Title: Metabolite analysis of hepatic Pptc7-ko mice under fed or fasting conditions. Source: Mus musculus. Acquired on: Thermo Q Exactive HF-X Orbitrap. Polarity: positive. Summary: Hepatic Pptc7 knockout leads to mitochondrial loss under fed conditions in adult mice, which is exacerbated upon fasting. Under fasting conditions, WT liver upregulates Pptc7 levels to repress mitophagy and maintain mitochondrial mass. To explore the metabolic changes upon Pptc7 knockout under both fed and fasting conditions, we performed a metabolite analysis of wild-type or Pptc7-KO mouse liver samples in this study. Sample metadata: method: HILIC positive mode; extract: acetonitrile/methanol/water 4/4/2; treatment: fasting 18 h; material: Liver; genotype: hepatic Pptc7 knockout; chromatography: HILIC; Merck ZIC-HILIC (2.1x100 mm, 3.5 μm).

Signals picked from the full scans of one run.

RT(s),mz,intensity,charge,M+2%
689,346.0409,9.5e5,-,-
689,219.0975,3.9e5,-,-
689,120.0810,3.6e5,-,-
689,112.0873,2.5e5,-,-
690,306.1545,1.9e6,-,-
690,132.0768,1.7e6,-,-
690,112.0509,1.2e6,-,-
690,101.0714,6.2e5,-,-
690,120.0478,5.6e5,-,-
690,157.0743,5.6e5,-,-
690,108.0560,4.8e5,-,-
690,469.0499,4.5e5,-,-
690,366.1579,4.1e5,-,-
690,227.1138,3.5e5,-,-
690,188.0917,3.3e5,-,-
690,146.9802,2.9e5,-,-
690,106.0867,1.9e6,-,-
690,86.0606,5.2e5,-,-
690,160.0968,4.8e5,-,-
690,238.0744,3.3e5,-,-
691,100.0874,3.1e6,1,-
691,132.0656,2.9e6,1,-
691,111.0556,1.4e6,-,-
691,114.0553,9.8e5,-,-
691,348.1650,5.8e5,1,-
691,220.0638,4.2e5,-,-
691,654.2251,3.4e5,1,-
692,105.0427,1.3e6,-,-
692,160.1332,6.4e5,-,-
692,90.0919,4.6e5,-,-
692,69.0454,3.6e5,-,-
692,109.0288,2.9e5,-,-
692,96.0449,2.4e5,-,-
693,685.4356,3.3e5,-,-
693,473.2645,3.0e5,-,-
693,355.0188,2.7e5,-,-
693,349.7528,2.7e5,-,-
693,277.2711,2.6e5,-,-
693,275.0243,2.5e5,-,-
693,186.9954,2.4e5,-,-
693,351.7890,2.4e5,-,-
693,292.1139,1.0e6,-,-
693,721.5069,9.5e5,1,-
693,277.1031,2.8e5,-,-
693,313.0288,2.7e5,-,-
694,172.0716,1.6e6,1,-
694,74.0971,1.0e6,-,-
694,252.1440,6.7e5,-,-
694,237.0159,6.5e5,-,-
694,640.0451,4.6e5,-,-
694,245.1496,3.4e5,-,-
694,428.1580,3.2e5,-,-
694,273.0368,3.0e5,-,-
694,217.0707,2.4e5,-,-
695,292.1388,1.1e6,1,-
695,219.0052,7.2e5,-,-
695,276.4410,4.8e5,-,-
695,394.2069,3.9e5,-,-
695,350.6047,3.0e5,-,-
695,130.0500,1.3e6,-,-
695,100.0762,1.0e6,-,-
695,105.0427,1.0e6,-,-
695,220.1179,5.2e5,-,-
695,275.8434,3.6e5,-,-
695,388.1728,3.3e5,-,-
695,342.1312,3.2e5,-,-
696,132.0768,3.2e6,1,-
696,147.0764,2.7e6,1,-
696,120.0657,2.1e6,-,-
696,112.0509,1.8e6,-,-
696,687.1172,1.3e6,1,-
696,247.0938,1.3e6,1,-
696,101.0602,1.1e6,-,-
696,308.0908,1.1e6,-,-
696,346.0408,1.0e6,-,-
696,234.0249,7.1e5,-,-
696,84.0450,5.8e5,-,-
696,374.1572,5.7e5,-,-
696,229.1182,5.5e5,-,-
696,247.1286,4.3e5,-,-
696,358.1618,3.6e5,-,-
696,408.0291,3.2e5,-,-
696,102.0554,3.1e5,-,-
696,130.0863,3.1e5,-,-
696,178.1074,2.8e5,-,-
696,336.1401,2.7e5,-,-
696,727.1232,3.3e6,1,8
696,176.1281,1.1e6,1,-
696,575.1011,8.7e5,-,-
696,424.1018,8.4e5,-,-
696,157.0972,4.2e5,-,-
696,332.1470,4.0e5,-,-
696,384.0259,3.1e5,-,-
696,402.0209,2.6e5,-,-
697,214.1073,1.6e6,1,-
697,340.1601,9.5e5,1,13
697,442.0423,8.5e5,-,-
697,258.3779,7.6e5,-,-
697,749.1047,6.2e5,-,-
697,640.1975,5.7e5,-,-
697,306.5006,4.0e5,-,-
697,305.8042,3.2e5,-,-
697,298.1409,3.0e5,-,-
698,336.1649,2.1e6,1,-
698,299.1212,9.2e5,-,-
698,257.8388,6.6e5,-,-
698,506.0053,3.8e5,-,-
698,355.1425,2.4e5,-,-
698,621.1675,4.5e5,-,-
698,338.0298,4.1e5,-,-
698,218.9843,3.5e5,-,-
698,643.1492,3.0e5,-,-
698,247.1657,2.5e5,-,-
699,231.0976,1.5e6,1,-
699,257.0983,1.0e6,-,-
699,307.4692,3.1e5,-,-
699,234.0528,2.9e5,-,-
699,304.8489,2.7e5,-,-
700,258.3800,8.1e5,-,-
700,305.1451,7.0e5,-,-
700,98.9845,3.5e5,-,-
700,257.8453,3.2e5,-,-
700,515.2129,2.0e6,1,-
700,126.0221,1.0e6,-,-
700,105.1107,9.5e5,-,-
700,124.9996,8.7e5,-,-
701,184.0732,1.5e6,-,-
701,380.1548,1.2e6,1,-
701,296.0661,7.3e5,-,-
701,318.0761,6.1e5,-,-
701,537.1949,5.8e5,-,-
701,400.0506,5.3e5,-,-
701,86.0970,3.8e5,-,-
701,404.0251,2.5e5,-,-
701,257.8910,2.5e5,-,-
701,221.0182,2.4e5,-,-
702,240.0995,2.6e5,-,-
702,414.0645,6.4e5,-,-
702,263.1239,5.9e5,-,-
702,175.1077,2.7e5,-,-
703,354.1392,1.4e6,-,-
703,142.9481,1.2e6,-,-
703,230.2478,4.8e5,-,-
703,146.9803,2.7e5,-,-
703,344.1466,2.8e6,1,-
703,142.0863,1.6e6,1,-
703,369.2130,1.3e6,-,-
703,708.5111,4.5e5,-,-
704,229.1546,2.8e6,1,-
704,157.0608,1.1e6,1,-
704,205.0819,9.6e5,-,-
704,288.2531,5.8e5,1,-
704,144.9822,5.6e5,-,-
704,183.9746,4.9e5,-,-
704,831.2898,4.1e5,1,-
704,262.9064,3.8e5,-,-
705,191.0661,1.7e6,-,-
705,261.4189,8.7e5,-,-
705,116.0709,7.3e5,1,-
705,260.8672,5.8e5,-,-
705,146.0189,5.0e5,-,-
705,290.1201,3.8e5,2,-
705,129.1024,3.6e5,-,-
705,125.0711,3.1e5,-,-
705,174.0873,2.7e5,-,-
705,159.1128,2.5e5,-,-
705,415.2113,2.4e5,-,-
705,104.9927,1.3e6,-,-
705,105.0427,1.1e6,1,-
705,126.0221,9.8e5,-,-
705,358.2166,5.3e5,-,-
705,450.0182,4.0e5,-,-
705,460.2691,3.5e5,-,-
705,140.0682,3.2e5,-,-
705,370.2166,2.8e5,-,-
705,709.5145,2.5e5,1,-
706,339.1215,6.2e5,1,-
706,108.0559,6.2e5,-,-
706,215.1389,2.4e5,-,-
707,260.8754,2.5e5,-,-
707,464.0813,3.2e6,1,-
707,357.2130,2.6e6,-,-
707,556.1379,1.5e6,1,10
707,249.1445,1.3e6,1,-
707,654.1858,6.8e5,-,-
707,444.0313,6.7e5,1,-
707,486.0626,3.6e5,-,-
707,748.2978,3.1e5,-,-
707,314.1362,3.0e5,-,-
707,330.1309,2.6e5,-,-
707,120.0810,2.5e5,-,-
707,327.5962,2.5e5,-,-
708,360.1413,8.8e5,-,-
708,111.0556,8.5e5,-,-
708,229.1182,7.7e5,-,-
708,108.0560,6.2e5,-,-
708,171.1128,5.5e5,-,-
708,148.0968,4.5e5,-,-
708,213.1233,4.5e5,1,-
708,429.1865,2.8e5,-,-
709,511.0966,2.0e6,1,-
709,138.0581,1.8e6,1,-
709,106.0866,1.5e6,1,-
709,120.0478,5.4e5,-,-
709,286.1396,2.8e5,-,-
709,246.0793,2.8e5,-,-
709,170.0924,3.3e6,1,-
709,241.1546,1.1e6,1,-
709,527.0705,7.9e5,1,8
709,225.2072,6.5e5,-,-
709,212.0951,5.6e5,1,-
709,673.0698,5.5e5,1,25
709,134.0812,5.0e5,-,-
709,691.0622,4.9e5,1,41
709,290.1704,4.4e5,-,-
709,657.1235,2.7e5,-,-
710,110.0716,2.9e6,1,3
710,307.0830,2.6e6,2,-
710,484.1167,6.1e5,1,-
710,242.1150,5.9e5,-,-
710,766.0648,4.9e5,1,-
710,707.0345,4.1e5,1,67
710,568.1377,4.0e5,1,-
710,199.9990,3.5e5,-,-
710,157.0743,3.2e5,-,-
710,360.1286,2.7e5,-,-
710,565.1381,2.6e5,1,-
711,159.0876,7.9e5,-,-
711,250.0509,5.2e5,-,-
711,561.1978,3.6e5,1,-
711,247.1289,3.3e5,-,-
711,100.0874,2.2e6,1,-
711,296.0659,1.4e6,1,-
711,130.0864,1.0e6,1,-
711,231.1703,9.0e5,1,-
711,782.0385,5.1e5,1,13
712,689.0709,9.5e5,1,-
712,673.0987,6.2e5,1,-
713,727.0268,4.7e5,1,38
713,711.0532,3.4e5,1,27
713,272.0641,3.3e5,-,-
713,158.9220,7.3e5,-,-
715,311.1018,1.8e6,1,4
715,349.0577,7.8e5,1,9
715,387.0134,3.2e5,-,-
716,291.1297,8.0e5,1,-
716,329.0856,3.6e5,1,-
717,176.8940,7.4e5,-,-
717,294.9294,2.8e5,-,-
718,96.9282,1.0e6,-,-
718,152.0220,7.5e5,1,8
718,348.7844,2.8e5,-,-
719,250.0509,1.5e6,1,11
719,200.0683,1.4e6,1,10
719,394.0426,7.9e5,-,-
719,348.0275,5.2e5,-,-
719,141.9127,5.0e5,-,-
719,231.9883,4.2e5,-,-
719,310.8497,2.5e5,-,-
719,96.9282,1.3e6,-,-
719,310.8287,9.9e5,-,-
719,214.8498,8.0e5,-,-
719,408.8057,7.4e5,-,-
719,137.0439,4.8e5,-,-
719,136.8355,4.3e5,-,-
719,312.8268,3.4e5,-,-
719,446.7620,3.4e5,-,-
719,119.9251,2.9e5,-,-
719,388.8602,2.5e5,-,-
720,506.7828,4.1e5,-,-
721,238.9132,1.7e6,1,-
721,237.8915,1.6e6,-,-
721,335.8683,9.9e5,-,-
721,250.8840,8.9e5,-,-
721,666.7597,6.6e5,-,-
721,544.7608,5.2e5,1,46
721,799.3862,5.0e5,-,-
721,472.8039,4.6e5,-,-
721,568.7819,4.6e5,-,-
721,220.9014,4.6e5,-,-
721,486.8374,4.5e5,-,-
721,778.7248,4.2e5,-,-
721,192.9066,4.1e5,-,-
721,392.9062,4.0e5,-,-
721,582.7166,3.9e5,-,-
721,668.7603,3.5e5,-,-
721,604.7583,3.3e5,-,-
721,348.8069,3.3e5,-,-
721,486.7918,2.9e5,-,-
721,766.7356,2.8e5,-,-
721,778.6706,2.6e5,-,-
721,728.7988,2.4e5,-,-
721,80.9937,2.4e5,-,-
721,584.7696,2.4e5,-,-
721,139.9146,3.3e6,1,-
721,290.8834,3.1e6,1,32
721,336.8894,1.9e6,1,-
721,724.8020,1.5e6,1,69
721,532.8448,9.2e5,1,-
721,822.7787,7.2e5,-,-
721,334.8734,7.2e5,-,-
721,630.8257,6.3e5,-,-
721,318.8786,6.1e5,-,-
721,824.7774,3.6e5,-,-
721,239.8897,3.4e5,-,-
721,114.8929,3.1e5,-,-
721,308.8497,3.0e5,-,-
721,920.7556,2.9e5,-,-
721,337.8662,2.7e5,-,-
721,410.8037,2.7e5,-,-
722,178.8733,3.0e6,-,-
722,140.9363,1.2e6,-,-
722,122.9247,5.0e5,-,-
722,629.8012,3.3e5,1,-
722,876.7007,2.4e5,-,-
722,610.8511,3.3e6,1,45
722,372.8291,2.2e6,-,-
722,708.8280,1.1e6,1,58
722,470.8061,9.8e5,-,-
722,112.8960,8.7e5,-,-
722,374.8270,7.4e5,-,-
722,434.8669,6.5e5,-,-
722,484.7940,6.1e5,1,-
722,806.8050,5.6e5,1,56
722,433.8455,5.1e5,1,-
722,650.7860,4.5e5,-,-
722,582.7710,4.5e5,-,-
722,386.8166,4.3e5,-,-
722,531.8234,3.9e5,-,-
722,552.8089,3.8e5,-,-
722,764.7370,3.8e5,-,-
722,516.8707,3.3e5,-,-
722,530.8273,3.2e5,-,-
722,446.7828,3.0e5,-,-
722,680.7476,3.0e5,-,-
722,488.8350,2.9e5,-,-
722,201.9337,2.8e5,-,-
722,780.7239,2.5e5,-,-
722,680.6936,2.5e5,-,-
722,570.7815,2.4e5,-,-
722,800.3890,2.4e5,-,-
723,416.8949,2.6e6,1,8
723,81.9884,1.1e6,-,-
723,291.1549,9.2e5,-,-
723,329.1108,5.8e5,-,-
723,138.9195,3.6e5,-,-
723,367.0669,3.3e5,-,-
723,137.3332,2.5e5,-,-
723,136.5492,2.4e5,-,-
724,112.8960,8.7e5,-,-
724,320.9154,3.8e5,-,-
724,790.8308,3.4e5,-,-
725,594.8772,2.0e6,1,36
725,356.8552,1.1e6,-,-
725,692.8542,6.9e5,1,53
725,415.9002,6.6e5,-,-
725,454.8318,5.4e5,-,-
725,294.8548,3.5e5,-,-
725,312.0608,3.1e5,-,-
725,358.8533,2.9e5,-,-
725,302.9047,2.7e5,-,-
725,417.8717,2.7e5,-,-
725,634.8116,2.6e5,-,-
725,274.9095,1.8e6,1,23
725,578.9033,1.8e6,1,25
725,676.8803,6.9e5,1,30
725,319.8945,5.4e5,-,-
725,438.8582,4.8e5,-,-
725,137.0443,4.3e5,-,-
725,536.8350,3.0e5,-,-
725,774.8565,2.6e5,-,-
725,618.8381,2.4e5,-,-
726,144.9274,1.8e6,-,-
726,176.1281,1.3e6,1,-
726,296.0868,3.0e5,-,-
726,758.8832,2.9e5,-,-
726,342.8790,2.4e5,-,-
727,198.1100,3.6e5,-,-
727,221.9175,3.5e5,-,-
727,258.9356,1.8e6,1,16
727,562.9294,1.6e6,1,24
727,196.8778,1.2e6,-,-
727,340.8812,1.1e6,-,-
727,453.1672,7.9e5,-,-
727,660.9061,5.9e5,1,33
727,278.8808,3.4e5,-,-
727,742.9091,3.0e5,-,-
727,602.8640,2.7e5,-,-
727,520.8612,2.7e5,-,-
728,158.9220,1.2e6,-,-
728,422.8842,6.3e5,-,-
728,504.8873,3.9e5,-,-
728,107.9670,3.0e5,-,-
728,324.9072,1.6e6,1,17
728,78.9563,1.6e6,-,-
729,123.9409,6.8e5,-,-
729,303.9207,3.7e5,-,-
730,546.9555,2.6e6,1,15
730,628.9585,1.3e6,1,-
730,367.9786,1.1e6,-,-
